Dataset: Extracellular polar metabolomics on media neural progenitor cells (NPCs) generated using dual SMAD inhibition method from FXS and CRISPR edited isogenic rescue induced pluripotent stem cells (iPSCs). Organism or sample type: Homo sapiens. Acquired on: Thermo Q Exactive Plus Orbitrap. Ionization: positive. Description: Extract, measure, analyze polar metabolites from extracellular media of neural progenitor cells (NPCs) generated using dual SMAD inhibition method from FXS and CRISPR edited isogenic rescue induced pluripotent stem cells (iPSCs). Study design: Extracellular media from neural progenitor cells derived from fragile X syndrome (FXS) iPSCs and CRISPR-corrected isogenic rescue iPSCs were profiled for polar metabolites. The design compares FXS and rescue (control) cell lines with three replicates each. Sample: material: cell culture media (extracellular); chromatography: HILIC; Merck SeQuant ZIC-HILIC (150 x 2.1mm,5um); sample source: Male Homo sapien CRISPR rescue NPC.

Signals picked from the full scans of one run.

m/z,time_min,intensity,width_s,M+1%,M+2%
163.086,2.57,1.2e5,11,-,-
146.165,2.57,1.1e5,29,-,-
546.488,2.57,9.8e4,30,-,-
280.096,2.57,8.9e4,11,-,-
94.065,2.60,1.6e5,23,-,-
160.076,2.60,1.2e5,20,-,-
784.489,2.60,1.1e5,27,-,-
213.159,2.60,9.8e4,24,-,-
509.199,2.60,9.4e4,7,-,-
114.131,2.62,4.1e5,10,-,-
533.339,2.62,1.6e5,21,-,-
474.254,2.62,1.3e5,23,-,-
620.348,2.62,7.6e4,16,-,-
430.264,2.64,5.0e5,31,-,-
541.261,2.64,5.0e5,56,-,-
349.125,2.64,3.8e5,20,-,-
326.180,2.64,3.7e5,26,-,-
592.353,2.64,3.4e5,33,30,-
311.169,2.64,2.3e5,20,-,-
312.165,2.64,2.2e5,27,-,-
440.321,2.64,2.2e5,28,-,-
125.082,2.64,1.7e5,186,-,-
386.201,2.64,1.7e5,17,-,-
400.254,2.64,1.7e5,10,-,-
342.175,2.64,1.5e5,27,-,-
549.331,2.64,1.4e5,23,-,-
768.457,2.64,1.4e5,10,-,-
179.064,2.64,1.3e5,33,-,-
340.196,2.64,1.2e5,58,-,-
312.201,2.64,1.2e5,40,-,-
366.160,2.64,1.2e5,81,-,-
479.189,2.64,1.1e5,18,-,-
576.322,2.64,1.1e5,24,-,-
583.272,2.64,1.1e5,28,-,-
488.306,2.64,1.1e5,10,-,-
444.280,2.64,1.0e5,16,-,-
162.058,2.64,7.5e4,17,-,-
437.177,2.67,5.1e5,10,21,-
393.151,2.67,4.8e5,21,-,-
481.204,2.67,4.5e5,21,-,-
525.230,2.67,3.5e5,24,-,-
363.141,2.67,3.5e5,7,-,-
636.379,2.67,3.3e5,7,-,-
474.290,2.67,3.2e5,51,-,-
585.288,2.67,3.1e5,73,30,-
407.167,2.67,2.9e5,17,-,-
414.233,2.67,2.8e5,23,-,-
370.206,2.67,2.8e5,26,-,-
569.256,2.67,2.6e5,26,-,-
613.282,2.67,2.6e5,20,-,-
657.309,2.67,2.6e5,13,-,-
172.097,2.67,2.6e5,17,-,-
629.314,2.67,2.6e5,77,-,-
673.339,2.67,2.3e5,19,-,-
451.193,2.67,2.3e5,51,-,-
444.243,2.67,2.3e5,26,-,-
219.122,2.67,2.2e5,63,-,-
498.363,2.67,2.2e5,13,-,-
458.259,2.67,2.1e5,26,-,-
717.366,2.67,2.1e5,37,-,-
490.285,2.67,2.0e5,47,-,-
724.431,2.67,1.8e5,7,-,-
502.285,2.67,1.6e5,23,-,-
556.405,2.67,1.4e5,36,-,-
454.212,2.67,1.3e5,56,-,-
442.337,2.67,1.3e5,19,-,-
391.136,2.67,1.2e5,23,-,-
435.163,2.67,1.2e5,11,-,-
356.227,2.67,1.1e5,41,-,-
532.332,2.67,9.1e4,13,-,-
400.217,2.69,2.7e5,27,-,-
133.076,2.69,2.5e5,14,-,-
87.044,2.69,1.9e5,103,-,-
578.338,2.69,1.7e5,17,-,-
518.280,2.69,1.5e5,18,-,-
430.228,2.69,1.3e5,26,-,-
296.170,2.69,1.3e5,64,-,-
745.360,2.69,1.2e5,26,-,-
849.444,2.69,9.3e4,27,-,-
282.154,2.71,1.6e5,50,-,-
500.379,2.71,1.1e5,41,-,-
609.388,2.71,7.5e4,39,-,-
138.091,2.74,2.0e5,19,-,-
128.082,2.74,7.1e4,16,-,-
244.290,2.76,1.5e5,16,-,-
118.090,2.76,8.2e4,19,-,-
142.159,2.76,6.5e4,9,-,-
393.209,2.76,6.1e4,26,-,-
123.040,2.79,4.2e5,37,-,-
89.060,2.79,3.5e5,27,-,-
511.215,2.79,1.0e5,30,-,-
546.487,2.79,9.8e4,60,-,-
349.183,2.79,9.6e4,76,-,-
401.261,2.79,9.5e4,11,-,-
168.123,2.81,1.8e5,19,-,-
622.364,2.81,1.0e5,30,-,-
627.298,2.81,9.3e4,19,-,-
630.317,2.81,8.1e4,43,-,-
666.390,2.81,6.1e4,12,-,-
314.180,2.83,2.8e5,64,-,-
279.159,2.83,1.1e5,22,-,-
182.084,2.83,9.5e4,54,-,-
126.091,2.83,9.2e4,11,-,-
120.056,2.83,7.8e4,9,-,-
366.211,2.83,6.9e4,7,-,-
435.163,2.83,6.6e4,7,-,-
175.086,2.83,6.4e4,11,-,-
329.200,2.83,5.8e4,10,-,-
206.139,2.86,2.2e5,17,-,-
332.331,2.86,9.4e4,54,-,-
125.038,2.86,7.8e4,23,-,-
208.022,2.86,7.3e4,17,-,-
144.113,2.86,7.3e4,19,-,-
151.032,2.88,9.8e4,7,-,-
152.100,2.88,9.3e4,14,-,-
180.088,2.88,6.9e4,10,-,-
384.295,2.90,6.0e4,12,-,-
240.143,2.93,9.9e4,103,-,-
174.112,2.93,9.8e4,160,-,-
189.052,2.93,8.8e4,24,-,-
343.056,2.93,7.1e4,10,-,-
177.095,2.93,6.9e4,24,-,-
165.066,2.93,6.6e4,16,-,-
134.063,2.95,1.1e5,17,-,-
342.045,2.95,1.1e5,20,-,-
119.085,2.95,8.5e4,12,-,-
653.414,2.95,7.5e4,16,-,-
143.118,2.95,5.7e4,14,-,-
221.017,2.98,2.8e5,29,-,-
261.130,2.98,2.5e5,92,-,-
175.096,2.98,1.9e5,67,-,-
341.060,2.98,1.4e5,14,-,-
171.185,2.98,1.4e5,29,-,-
179.119,2.98,1.2e5,14,-,-
223.015,2.98,1.1e5,30,-,-
555.241,2.98,8.7e4,10,-,-
278.083,2.98,7.4e4,12,-,-
319.136,2.98,7.4e4,22,-,-
342.058,2.98,6.9e4,12,-,-
122.086,2.98,6.6e4,12,-,-
400.254,2.98,6.4e4,16,-,-
372.186,2.98,6.1e4,6,-,-
358.207,3.00,3.6e5,57,-,-
304.299,3.00,3.1e5,24,25,-
310.248,3.00,2.6e5,31,-,-
296.043,3.00,2.2e5,24,-,-
150.077,3.00,1.9e5,73,-,-
178.114,3.00,1.9e5,23,-,-
298.041,3.00,1.2e5,19,-,-
365.207,3.00,7.4e4,22,-,-
161.096,3.00,7.3e4,27,-,-
180.113,3.00,7.0e4,9,-,-
129.139,3.00,7.0e4,17,-,-
231.084,3.00,6.8e4,14,-,-
116.053,3.02,8.8e4,9,-,-
169.133,3.02,6.0e4,31,-,-
115.076,3.05,9.7e4,13,-,-
163.112,3.05,6.7e4,16,-,-
161.071,3.05,5.8e4,12,-,-
89.071,3.07,1.2e5,29,-,-
305.157,3.10,2.4e5,54,-,-
150.128,3.10,1.7e5,40,-,-
542.265,3.10,1.0e5,64,-,-
154.053,3.10,1.0e5,32,-,-
182.092,3.10,8.7e4,23,-,-
231.063,3.10,8.4e4,59,-,-
207.123,3.10,7.0e4,37,-,-
72.045,3.10,6.7e4,13,-,-
310.114,3.10,6.4e4,14,-,-
233.078,3.12,3.9e5,110,-,-
123.050,3.12,3.1e5,13,-,-
275.089,3.12,2.8e5,67,-,-
319.115,3.12,2.8e5,66,-,-
335.110,3.12,2.3e5,89,-,-
423.162,3.12,1.8e5,37,-,-
261.073,3.12,1.7e5,67,-,-
297.154,3.12,1.6e5,56,-,-
467.188,3.12,1.5e5,51,-,-
410.186,3.12,1.2e5,57,-,-
377.120,3.12,1.1e5,18,-,-
461.278,3.12,1.1e5,11,-,-
204.123,3.12,1.0e5,23,-,-
118.091,3.12,9.7e4,19,-,-
190.050,3.12,9.6e4,92,-,-
190.097,3.12,9.0e4,30,-,-
119.084,3.12,7.9e4,70,-,-
435.163,3.12,7.8e4,23,-,-
141.121,3.12,7.8e4,53,-,-
189.113,3.12,7.3e4,16,-,-
128.090,3.12,6.7e4,18,-,-
263.149,3.12,6.7e4,11,-,-
213.232,3.14,1.3e5,13,-,-
414.233,3.14,1.3e5,18,-,-
348.326,3.14,1.1e5,23,-,-
627.298,3.14,6.5e4,9,-,-
131.070,3.17,9.0e4,17,-,-
200.237,3.17,8.0e4,14,-,-
127.039,3.17,7.1e4,10,-,-
181.108,3.17,6.2e4,20,-,-
164.082,3.19,1.7e5,17,-,-
186.222,3.19,1.2e5,24,-,-
335.130,3.19,9.6e4,39,-,-
162.076,3.19,8.7e4,77,-,-
405.199,3.19,8.6e4,10,-,-
255.243,3.19,8.0e4,18,-,-
461.251,3.19,7.5e4,16,-,-
147.055,3.19,7.3e4,17,-,-
159.149,3.19,7.3e4,50,-,-
405.322,3.21,4.1e5,26,27,-
119.060,3.21,3.4e5,16,-,-
379.136,3.21,2.1e5,114,-,-
279.159,3.21,1.2e5,44,-,-
235.118,3.21,1.0e5,47,-,-
657.308,3.21,8.7e4,13,-,-
179.081,3.21,8.3e4,29,-,-
391.136,3.21,7.4e4,27,-,-
248.077,3.21,7.2e4,100,-,-
119.118,3.21,7.1e4,23,-,-
164.118,3.21,6.7e4,21,-,-
120.091,3.21,6.6e4,20,-,-
96.045,3.24,3.3e5,47,-,-
305.099,3.24,2.9e5,39,-,-
123.049,3.24,1.3e5,20,-,-
123.011,3.24,1.2e5,11,-,-
399.027,3.24,1.2e5,21,-,-
258.279,3.24,1.1e5,17,-,-
322.134,3.24,1.1e5,59,-,-
333.151,3.24,9.5e4,36,-,-
283.077,3.24,7.5e4,10,-,-
150.112,3.24,7.2e4,18,-,-
192.113,3.24,6.7e4,50,-,-
97.040,3.26,2.2e5,11,-,-
196.133,3.26,1.6e5,46,-,-
105.045,3.26,1.4e5,117,-,-
200.092,3.26,9.1e4,64,-,-
319.079,3.26,6.4e4,16,-,-
166.040,3.29,9.1e4,10,-,-
168.076,3.29,8.6e4,21,-,-
221.092,3.29,6.4e4,17,-,-
178.133,3.31,2.5e5,80,-,-
178.114,3.33,2.7e5,24,-,-
119.049,3.33,2.7e5,54,-,-
333.094,3.33,9.6e4,27,-,-
363.104,3.33,9.5e4,16,-,-
248.170,3.33,6.7e4,9,-,-
235.913,3.33,6.0e4,10,-,-
191.092,3.33,6.0e4,16,-,-
250.093,3.36,3.7e5,36,-,-
144.065,3.36,2.7e5,34,-,-
217.104,3.36,1.9e5,100,-,-
372.318,3.36,1.5e5,183,-,-
160.062,3.36,8.8e4,41,-,-
430.228,3.36,7.9e4,30,-,-
179.119,3.38,1.9e5,43,-,-
170.117,3.38,1.8e5,20,-,-
188.092,3.38,1.7e5,41,-,-
319.161,3.38,1.6e5,27,-,-
203.139,3.38,1.5e5,36,-,-
112.076,3.38,1.4e5,24,-,-
142.086,3.38,1.0e5,159,-,-
210.123,3.38,6.8e4,10,-,-
326.243,3.38,6.4e4,17,-,-
550.628,3.38,6.2e4,19,-,-
148.043,3.40,2.3e5,14,-,-
251.185,3.40,8.6e4,24,-,-
142.123,3.40,7.5e4,17,-,-
206.102,3.40,7.4e4,23,-,-
139.098,3.40,6.8e4,17,-,-
177.066,3.40,6.2e4,14,-,-
177.095,3.43,7.4e4,31,-,-
121.076,3.43,6.7e4,17,-,-
146.117,3.43,5.9e4,13,-,-
178.129,3.45,2.6e5,37,-,-
263.096,3.45,1.4e5,21,-,-
177.139,3.45,1.1e5,54,-,-
118.091,3.45,1.0e5,10,-,-
141.051,3.45,7.8e4,19,-,-
197.103,3.45,7.1e4,7,-,-
178.115,3.48,2.9e5,47,-,-
178.108,3.48,1.0e5,43,-,-
92.058,3.48,8.4e4,16,-,-
253.128,3.50,3.2e5,61,-,-
176.875,3.50,8.6e4,46,-,-
211.180,3.50,7.1e4,11,-,-
257.113,3.50,5.7e4,7,-,-
270.154,3.52,1.4e5,51,-,-
182.030,3.52,1.0e5,14,-,-
127.039,3.52,8.6e4,57,-,-
106.053,3.52,6.5e4,50,-,-
180.129,3.55,2.4e5,51,-,-
156.077,3.55,7.5e4,19,-,-
147.055,3.55,5.7e4,13,-,-
210.079,3.57,2.9e5,19,-,-
236.035,3.57,2.1e5,123,-,-
102.055,3.57,1.2e5,76,-,-
200.237,3.57,7.7e4,21,-,-
279.102,3.57,7.6e4,31,-,-
163.112,3.57,7.1e4,20,-,-
134.081,3.60,2.5e5,31,-,-
87.056,3.60,1.5e5,16,-,-
220.040,3.60,1.0e5,50,-,-
252.109,3.60,8.4e4,19,-,-
231.084,3.60,7.1e4,24,-,-
339.373,3.60,6.9e4,26,-,-
251.054,3.60,6.2e4,19,-,-
210.124,3.60,6.2e4,9,-,-
128.954,3.62,1.9e5,83,-,-
135.055,3.62,8.1e4,9,-,-
291.084,3.64,2.6e5,89,-,-
105.111,3.64,2.0e5,127,-,-
150.077,3.64,1.9e5,10,-,-
178.098,3.64,1.3e5,13,-,-
405.199,3.64,9.9e4,37,-,-
275.110,3.64,9.7e4,79,-,-
182.092,3.64,8.9e4,27,-,-
75.056,3.64,7.3e4,11,-,-
153.077,3.64,6.8e4,19,-,-
196.097,3.64,6.0e4,9,-,-
284.331,3.64,5.3e4,14,-,-
93.045,3.67,1.6e5,13,-,-
196.077,3.67,1.2e5,11,-,-
213.159,3.67,9.4e4,39,-,-
442.337,3.67,7.9e4,7,-,-
71.061,3.67,7.1e4,23,-,-
108.045,3.69,1.0e5,167,-,-
313.175,3.69,9.0e4,73,-,-
72.045,3.69,8.6e4,86,-,-
177.066,3.69,7.6e4,49,-,-
126.103,3.71,4.4e5,89,-,-
140.053,3.71,9.4e4,21,-,-
198.149,3.71,7.1e4,14,-,-
122.060,3.71,7.1e4,45,-,-
160.901,3.71,7.0e4,16,-,-
171.078,3.74,5.1e5,14,-,-
193.097,3.74,2.1e5,20,-,-
146.027,3.74,1.1e5,16,-,-
255.243,3.74,9.5e4,10,-,-
158.173,3.74,8.1e4,21,-,-
586.291,3.74,7.6e4,32,-,-
122.096,3.74,7.0e4,29,-,-
169.134,3.74,6.4e4,10,-,-
170.059,3.76,2.2e5,11,-,-
170.068,3.76,1.6e5,10,-,-
170.100,3.76,1.4e5,17,-,-
274.055,3.76,1.4e5,13,-,-
179.119,3.76,1.0e5,13,-,-
186.076,3.76,7.8e4,75,-,-
261.121,3.76,7.4e4,23,-,-
277.199,3.79,1.6e5,185,-,-
124.039,3.79,1.5e5,33,-,-
203.121,3.79,8.9e4,65,-,-
111.044,3.79,8.6e4,37,-,-
106.065,3.79,8.1e4,19,-,-
231.251,3.79,6.5e4,27,-,-
113.071,3.81,4.1e5,127,-,-
128.071,3.81,2.4e5,190,-,-
182.084,3.81,1.4e5,43,-,-
159.076,3.81,1.1e5,69,-,-
185.201,3.81,8.5e4,24,-,-
140.107,3.81,7.8e4,27,-,-
454.213,3.83,7.1e4,26,-,-
156.065,3.83,6.9e4,45,-,-
504.301,3.83,6.2e4,9,-,-
377.145,3.86,1.6e5,24,-,-
132.065,3.86,1.2e5,127,-,-
225.123,3.86,8.1e4,57,-,-
251.185,3.86,7.0e4,49,-,-
230.248,3.88,3.9e5,29,-,-
209.102,3.88,3.0e5,33,-,-
332.331,3.88,8.8e4,20,-,-
261.073,3.88,8.1e4,34,-,-
116.090,3.88,6.7e4,7,-,-
122.077,3.88,6.6e4,55,-,-
421.173,3.88,5.3e4,14,-,-
146.081,3.93,4.1e5,193,-,-
399.127,3.93,6.9e4,10,-,-
232.154,3.95,2.6e5,26,-,-
182.048,3.95,1.1e5,77,-,-
281.116,3.95,7.9e4,16,-,-
85.040,3.95,7.8e4,14,-,-
231.063,3.95,6.8e4,20,-,-
98.097,3.95,6.6e4,11,-,-
368.424,3.98,1.1e5,122,-,-
284.331,3.98,8.7e4,13,-,-
177.113,3.98,8.1e4,55,-,-
319.136,3.98,7.0e4,40,-,-
191.092,3.98,6.7e4,29,-,-
542.265,3.98,6.5e4,16,-,-
284.178,3.98,6.4e4,14,-,-
477.310,3.98,6.1e4,13,-,-
210.124,3.98,5.7e4,9,-,-
103.087,3.98,5.4e4,17,-,-
117.066,4.00,4.4e4,9,-,-
345.231,4.03,9.1e4,24,-,-
180.088,4.03,9.1e4,46,-,-
147.055,4.03,7.9e4,19,-,-
164.057,4.03,7.2e4,57,-,-
261.121,4.03,4.5e4,10,-,-
91.055,4.05,3.7e5,12,-,-
309.227,4.05,7.5e4,17,-,-
